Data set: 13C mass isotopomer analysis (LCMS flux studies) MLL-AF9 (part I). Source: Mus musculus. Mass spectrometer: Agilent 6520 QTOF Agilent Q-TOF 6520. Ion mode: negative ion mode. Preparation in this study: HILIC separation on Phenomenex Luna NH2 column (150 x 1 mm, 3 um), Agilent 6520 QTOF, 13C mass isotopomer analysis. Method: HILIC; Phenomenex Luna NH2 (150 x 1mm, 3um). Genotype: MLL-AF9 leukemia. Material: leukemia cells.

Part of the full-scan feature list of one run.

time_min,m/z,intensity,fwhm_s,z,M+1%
1.47,726.543,7.0e3,64,1,52
1.48,790.595,7.5e3,58,1,55
1.50,630.495,5.5e3,67,-,-
1.52,449.172,1.8e4,4,1,25
1.52,473.216,6.9e3,6,-,-
1.52,407.255,6.1e3,5,1,31
1.53,421.142,6.6e3,5,-,-
1.58,345.088,1.1e4,10,1,21
1.58,274.051,7.3e3,8,1,16
1.58,388.130,6.7e3,10,-,-
1.60,247.040,2.2e4,10,1,13
1.60,331.103,6.4e3,10,-,-
1.62,210.932,5.8e3,10,-,-
1.63,232.924,1.7e4,9,-,-
1.63,172.957,1.3e4,10,-,-
1.63,208.934,1.3e4,9,-,-
1.63,154.947,6.8e3,10,-,-
1.65,616.234,1.3e4,14,-,-
1.65,634.246,9.5e3,11,1,35
1.65,217.003,8.8e3,9,1,9
1.72,539.251,2.4e4,6,1,37
1.73,497.251,8.5e3,11,1,39
1.83,445.186,5.3e4,18,1,28
1.83,671.267,2.2e4,14,1,35
1.83,695.312,1.6e4,13,1,44
1.85,449.172,4.3e4,23,1,29
1.85,421.142,3.5e4,26,1,24
1.85,431.304,2.5e4,15,1,26
1.85,407.257,2.1e4,18,1,26
1.85,409.267,1.8e4,29,1,25
1.85,715.606,9.6e3,22,-,-
1.85,205.159,8.8e3,14,1,15
1.85,465.163,6.9e3,13,-,-
1.87,389.290,4.4e5,18,1,23
1.87,473.217,6.4e4,16,1,28
1.87,415.304,1.7e4,17,1,29
1.87,60.017,1.4e4,21,-,-
1.87,433.315,1.4e4,16,-,-
1.87,413.277,5.6e3,7,-,-
1.88,283.263,2.2e5,18,1,20
1.88,255.232,3.3e4,16,1,20
1.88,728.558,9.5e3,16,-,-
1.90,700.528,2.8e4,15,-,-
1.90,742.540,7.2e3,15,1,47
1.92,750.544,3.1e4,15,1,48
1.92,726.543,1.4e4,15,1,50
1.93,768.554,9.7e3,15,1,49
1.93,564.343,8.8e3,16,1,47
1.98,417.320,4.3e6,21,1,25
1.98,59.014,6.1e5,22,-,-
2.00,551.342,9.0e3,12,1,48
2.00,820.615,7.2e3,19,-,-
2.02,445.351,3.9e4,17,1,27
2.02,653.531,1.7e4,7,-,-
2.02,708.646,1.6e4,14,1,47
2.02,625.503,1.1e4,10,-,-
2.02,796.564,6.0e3,20,1,56
2.02,599.524,5.5e3,18,1,49
2.03,611.360,2.0e4,14,1,51
2.03,491.343,1.9e4,10,1,49
2.03,706.631,1.8e4,16,1,56
2.03,603.471,1.6e4,9,-,-
2.03,651.513,1.2e4,10,1,52
2.03,702.593,1.1e4,19,-,-
2.03,703.570,6.8e3,11,-,-
2.05,822.579,2.6e4,18,1,49
2.05,601.460,2.2e4,9,-,-
2.05,818.624,9.9e3,27,1,54
2.05,602.501,9.6e3,5,-,-
2.05,849.659,9.4e3,24,1,49
2.05,848.653,9.2e3,28,-,-
2.05,604.492,6.0e3,8,-,-
2.07,365.245,1.4e5,31,1,20
2.07,403.305,5.3e4,27,1,28
2.07,631.497,2.6e4,11,1,37
2.07,646.608,6.6e3,15,1,44
2.07,379.260,5.9e3,32,1,26
2.08,629.485,5.0e4,11,1,36
2.08,627.476,4.2e4,10,1,43
2.08,842.630,8.1e3,28,1,59
2.08,692.642,7.4e3,12,-,-
2.08,165.040,5.9e3,12,1,18
2.08,644.589,5.4e3,22,-,-
2.10,402.313,7.7e3,15,-,-
2.10,1015.222,6.4e3,9,1,92
2.12,393.276,4.2e6,16,1,23
2.12,684.599,1.7e5,20,1,43
2.12,686.607,6.2e4,20,1,43
2.12,587.319,1.5e4,14,1,47
2.12,527.317,1.1e4,14,1,48
2.12,1017.221,8.0e3,8,1,68
2.13,655.506,4.0e4,15,-,-
2.13,473.383,1.9e4,15,1,33
2.13,996.012,1.6e4,14,1,24
2.15,682.591,1.7e5,19,1,51
2.15,733.574,9.2e3,19,1,46
2.15,654.506,8.5e3,6,-,-
2.15,663.543,8.2e3,19,-,-
2.15,689.594,7.2e3,9,-,-
2.17,642.587,1.4e4,20,-,-
2.17,670.600,1.1e4,20,-,-
2.18,421.308,8.0e4,15,1,26
2.18,715.433,9.3e3,10,1,46
2.20,449.339,8.3e4,12,1,28
2.20,955.973,2.8e4,16,-,-
2.20,664.593,5.8e3,8,-,-
2.22,690.621,6.4e3,22,-,-
2.23,681.540,1.2e4,12,-,-
2.23,641.571,8.9e3,22,-,-
2.23,689.605,6.8e3,6,-,-
2.25,658.585,9.1e4,17,-,-
2.25,656.572,6.6e4,16,-,-
2.25,635.485,7.0e3,9,1,51
2.25,643.588,6.4e3,20,-,-
2.25,751.570,6.0e3,7,-,-
2.25,956.975,5.8e3,15,-,-
2.25,617.492,5.8e3,16,1,44
2.27,659.549,1.3e5,16,-,-
2.27,677.549,8.0e4,15,1,53
2.27,660.565,6.2e4,16,-,-
2.27,661.546,5.5e4,15,1,35
2.27,657.563,3.5e4,6,-,-
2.27,233.154,2.6e4,5,1,16
2.27,666.598,2.4e4,10,1,50
2.27,635.209,2.4e4,9,1,50
2.27,680.559,2.0e4,20,-,-
2.27,631.506,1.4e4,8,1,42
2.27,515.151,1.2e4,8,1,39
2.27,395.093,1.1e4,6,-,-
2.27,957.970,9.7e3,15,1,24
2.27,705.551,8.0e3,17,-,-
2.27,685.433,7.8e3,8,1,62
2.27,614.561,6.6e3,16,-,-
2.27,119.035,6.0e3,16,-,-
2.27,753.557,6.0e3,18,1,51
2.27,397.091,5.8e3,8,1,31
2.28,441.132,2.9e5,7,1,31
2.28,321.075,2.3e4,7,1,24
2.28,599.232,1.4e4,10,1,48
2.30,405.155,8.5e4,8,1,32
2.30,467.312,2.5e4,20,1,29
2.30,285.098,2.0e4,9,1,24
2.30,501.099,1.5e4,5,1,40
2.30,465.298,1.3e4,7,-,-
2.30,271.154,9.5e3,7,-,-
2.30,425.304,8.5e3,16,1,29
2.30,479.173,7.9e3,10,1,44
2.30,359.117,7.6e3,15,1,26
2.32,519.110,4.2e4,5,1,40
2.32,528.288,3.4e4,6,1,28
2.32,271.100,2.1e4,4,1,17
2.32,235.180,2.0e4,4,-,-
2.32,325.033,1.2e4,7,-,-
2.32,525.143,9.8e3,5,1,45
2.32,345.066,6.0e3,4,-,-
2.33,530.301,2.8e5,7,1,26
2.33,554.344,1.7e5,4,1,29
2.33,556.321,8.8e4,6,1,30
2.33,480.308,6.3e4,6,1,26
2.33,580.359,4.7e4,4,1,32
2.33,552.329,1.8e4,5,1,31
2.33,506.323,1.8e4,6,1,28
2.33,255.232,1.4e4,8,1,19
2.33,502.270,1.4e4,7,1,28
2.33,1025.635,9.5e3,5,1,51
2.33,391.288,7.6e3,5,1,24
2.33,492.345,7.0e3,6,1,31
2.33,588.260,6.7e3,5,1,37
2.33,538.333,6.3e3,6,-,-
2.33,564.349,6.2e3,5,-,-
2.33,1051.650,6.2e3,5,1,49
2.35,558.331,1.6e5,7,1,29
2.35,582.376,8.5e4,6,1,29
2.35,540.363,4.1e4,6,1,31
2.35,508.339,3.0e4,7,1,32
2.35,542.339,2.5e4,7,1,34
2.35,1053.663,9.2e3,6,1,54
2.37,516.320,7.7e4,6,1,26
2.37,466.328,2.0e4,5,-,-
2.37,134.046,5.7e3,7,-,-
2.38,388.154,2.7e4,8,1,26
2.38,656.405,6.0e3,9,1,41
2.40,332.057,1.6e4,7,1,26
2.40,782.510,9.9e3,13,1,50
2.42,277.058,1.2e4,9,1,31
2.43,750.542,1.3e4,30,1,52
2.43,808.529,7.1e3,19,1,46
2.45,700.527,1.4e4,26,1,52
2.45,784.515,5.6e3,28,-,-
2.48,768.545,5.8e3,77,1,52
2.50,846.642,8.0e3,56,-,-
2.52,248.972,3.9e4,48,-,-
2.52,702.539,5.7e3,41,-,-
2.52,111.019,5.5e3,17,1,15
2.53,647.463,5.6e3,26,-,-
2.55,726.542,9.3e3,77,-,-
2.57,421.306,2.4e4,14,1,25
2.57,421.225,2.0e4,7,1,23
2.57,445.351,9.0e3,16,1,29
2.60,528.272,6.2e3,7,1,39
2.65,293.178,1.8e4,7,1,16
2.65,710.454,7.7e3,21,1,44
2.67,810.537,9.8e3,29,-,-
2.68,865.502,4.3e4,8,1,58
2.72,465.303,2.6e4,7,1,35
2.73,429.079,1.6e4,7,1,32
2.73,841.503,6.8e3,10,1,55
2.75,265.147,4.1e4,7,1,14
2.75,339.199,2.8e4,8,1,21
2.77,736.470,1.0e4,27,1,45
2.78,791.487,5.0e4,10,1,50
2.78,524.277,5.8e3,9,1,35
2.80,325.183,4.8e4,8,1,20
2.82,500.277,2.6e4,9,1,29
2.82,843.518,6.8e3,13,1,54
2.83,817.502,3.0e4,10,1,51
2.85,311.167,5.6e4,9,1,22
2.85,280.041,2.1e4,25,-,-
2.85,244.065,7.9e3,23,-,-
2.85,659.559,6.2e3,55,-,-
2.85,460.283,6.2e3,9,-,-
2.87,462.297,4.9e4,10,1,29
2.87,282.044,1.6e4,24,-,-
2.87,476.277,1.5e4,10,1,26
2.88,279.038,6.1e4,24,-,-
2.88,281.039,2.9e4,25,-,-
2.88,243.061,2.3e4,25,-,-
2.88,494.244,6.9e3,11,1,27
2.88,767.489,6.8e3,11,-,-
2.90,436.282,2.1e5,9,1,23
2.90,478.292,5.3e4,10,1,28
2.92,283.048,1.1e4,24,-,-
2.93,717.471,2.9e4,10,1,41
2.93,297.151,2.3e4,11,1,19
2.93,917.600,6.3e3,8,1,53
2.95,452.277,9.9e4,10,1,25
2.95,464.313,6.8e4,12,1,27
2.95,743.486,2.7e4,11,1,47
2.95,450.270,1.1e4,6,-,-
2.97,480.308,3.0e5,11,1,24
2.97,538.267,1.1e4,12,1,33
3.00,438.295,3.3e4,13,1,26
3.02,769.505,1.7e4,15,1,53
3.03,793.502,3.1e4,17,1,53
3.05,819.517,1.1e5,13,1,51
3.05,209.084,1.6e4,11,1,10
3.07,466.324,1.1e4,13,-,-
3.13,327.232,9.2e3,11,1,24
3.17,822.570,1.2e4,78,-,-
3.18,795.517,1.5e4,23,1,56
3.20,307.263,9.3e3,12,1,25
3.20,207.138,9.1e3,12,1,15
3.22,303.232,2.0e4,11,1,22
3.22,309.277,7.2e3,11,1,23
3.25,719.485,3.0e4,17,1,42
3.25,363.325,8.1e3,13,1,29
3.27,745.502,1.0e5,17,1,44
3.27,379.251,7.9e3,13,1,26
3.28,283.263,8.3e5,13,1,19
3.28,281.247,1.1e5,12,1,21
3.28,373.294,9.8e3,14,-,-
3.28,319.238,5.9e3,12,1,23
3.30,269.247,1.2e4,13,1,20
3.32,279.231,1.9e4,13,1,20
3.32,311.294,1.2e4,13,1,23
3.33,449.339,2.0e4,35,1,31
3.33,261.252,5.9e3,12,1,29
3.37,255.232,4.8e5,13,1,16
3.37,771.518,5.4e4,17,1,48
3.37,797.533,1.1e4,24,1,56
3.37,259.244,6.7e3,14,-,-
3.38,253.216,2.8e4,15,1,20
3.38,451.336,7.5e3,34,-,-
3.40,473.383,7.8e3,32,-,-
3.43,241.216,1.1e4,15,1,18
3.45,365.341,1.3e4,19,1,27
3.45,712.470,9.7e3,27,1,38
3.52,227.201,2.9e4,16,1,18
3.52,511.302,1.1e4,17,1,29
3.55,509.287,1.5e4,17,1,32
3.55,762.528,9.7e3,30,1,49
3.57,823.573,5.7e3,88,-,-
3.57,339.326,5.7e3,22,1,28
3.60,217.038,4.2e4,54,-,-
3.60,738.486,3.1e4,35,1,42
3.62,483.272,1.1e4,17,1,32
3.63,741.490,5.8e3,39,-,-
3.65,788.541,1.0e4,45,-,-
3.67,213.185,6.7e3,17,-,-
3.68,243.159,8.7e3,19,-,-
3.70,764.502,3.7e4,49,1,43
3.70,219.036,1.5e4,54,-,-
3.75,199.169,8.3e3,19,1,19
3.80,719.486,1.1e4,24,-,-
3.87,130.086,1.2e5,33,-,-
3.88,767.505,6.9e3,52,-,-
3.88,721.499,6.7e3,35,1,41
3.93,747.517,2.6e4,33,1,43
3.93,131.089,9.7e3,33,-,-
3.95,293.175,1.2e4,24,1,24
3.97,773.533,5.1e4,32,1,50
4.13,171.138,1.0e4,26,1,12
4.23,367.356,5.9e3,30,1,30
4.25,466.170,7.3e3,41,-,-
4.27,790.518,1.4e4,63,-,-
4.28,599.231,1.3e4,69,-,-
4.28,285.098,8.8e3,68,-,-
4.28,738.515,8.7e3,4,-,-
4.28,792.518,6.9e3,60,1,46
4.28,659.546,6.9e3,51,-,-
4.32,791.520,6.8e3,61,-,-
4.33,157.122,4.0e4,26,1,12
4.37,465.167,2.1e4,68,-,-
4.38,805.487,6.6e3,29,-,-
4.42,405.154,4.2e4,68,1,33
4.43,525.142,6.7e3,52,-,-
4.45,600.233,6.7e3,68,1,53
4.47,466.166,7.7e3,34,-,-
4.50,407.155,5.8e3,69,-,-
4.50,271.100,5.4e3,72,1,28
4.58,192.047,1.2e5,27,1,13
4.60,333.090,9.7e4,28,1,19
4.60,289.100,2.5e4,27,1,20
4.62,143.106,7.5e3,33,-,-
4.63,369.066,6.9e3,29,1,24
4.65,491.339,6.4e3,31,-,-
4.72,164.070,3.4e4,24,1,11
4.78,116.071,1.1e4,37,-,-
4.96,883.535,4.1e4,31,1,53
4.96,751.534,7.2e3,39,1,75
4.98,857.519,4.5e4,30,1,48
4.98,203.082,1.0e4,21,-,-
4.98,600.322,9.0e3,38,-,-
5.00,748.522,4.9e4,34,1,46
5.03,599.318,2.9e4,35,-,-
5.03,148.043,7.1e3,29,-,-
5.05,747.518,1.1e5,34,-,-
5.06,597.303,9.5e3,40,-,-
5.06,721.501,6.7e3,36,1,51
5.08,687.545,7.2e3,39,-,-
5.13,737.537,7.5e4,44,-,-
5.13,761.578,2.2e4,33,1,48
5.15,807.503,4.8e4,35,1,46
5.15,834.522,3.4e4,38,1,46
5.18,125.017,9.1e3,25,-,-
5.20,833.519,7.2e4,37,-,-
5.20,738.540,3.6e4,51,-,-
5.20,739.542,3.5e4,48,-,-
5.20,763.585,5.9e3,54,-,-
5.21,809.511,1.0e4,36,-,-
5.21,182.012,8.7e3,31,-,-
5.23,773.534,1.9e4,52,1,52
5.25,740.533,1.9e4,65,1,52
5.25,477.370,8.4e3,64,1,29
5.25,571.288,7.1e3,46,-,-
5.26,836.529,5.8e3,41,-,-
5.31,859.532,2.1e4,51,1,45
5.31,215.032,1.1e4,47,-,-
5.36,735.537,3.2e4,64,-,-
5.41,734.534,6.9e4,63,-,-
5.43,736.536,4.5e4,70,-,-
5.46,135.030,4.0e4,29,1,10
5.50,775.547,1.1e4,73,-,-
5.51,843.544,7.6e3,69,-,-
5.53,869.555,8.2e3,53,-,-
5.58,742.537,8.5e3,114,-,-
5.61,114.055,2.8e4,38,-,-
5.68,715.434,1.1e4,61,-,-
5.81,659.557,5.8e3,103,-,-
5.86,770.524,7.0e3,64,1,41
5.88,766.516,8.6e4,62,1,43
5.90,791.563,1.5e4,67,-,-
5.95,790.559,2.9e4,68,-,-
5.95,769.519,1.6e4,60,-,-
5.98,716.518,7.4e3,66,-,-
6.18,208.065,5.7e3,26,1,15
6.33,816.570,2.8e4,81,-,-
6.36,792.533,6.7e4,75,1,49
6.41,817.573,1.4e4,84,-,-
6.55,130.050,3.0e4,46,-,-
6.55,267.072,2.4e4,47,-,-
6.55,465.166,6.7e3,94,-,-
6.60,192.065,1.2e4,12,-,-
6.61,268.075,7.9e3,47,-,-
6.75,175.042,8.3e3,326,1,19
6.83,819.551,9.3e3,87,-,-
6.85,842.580,8.2e3,102,-,-
7.01,820.552,8.3e3,72,-,-
7.03,818.553,1.8e4,76,-,-
7.05,190.053,1.2e4,9,1,11
7.11,166.017,1.3e4,11,1,8
7.15,292.071,8.6e3,29,-,-
7.16,596.524,6.8e3,66,-,-
7.16,241.118,6.7e3,13,-,-
7.21,242.079,1.0e4,30,-,-
7.26,885.550,6.9e4,99,1,53
7.26,836.537,4.3e4,95,-,-
7.26,180.065,2.3e4,32,1,11
7.31,835.534,9.0e4,95,-,-
7.38,881.569,5.7e3,28,1,57
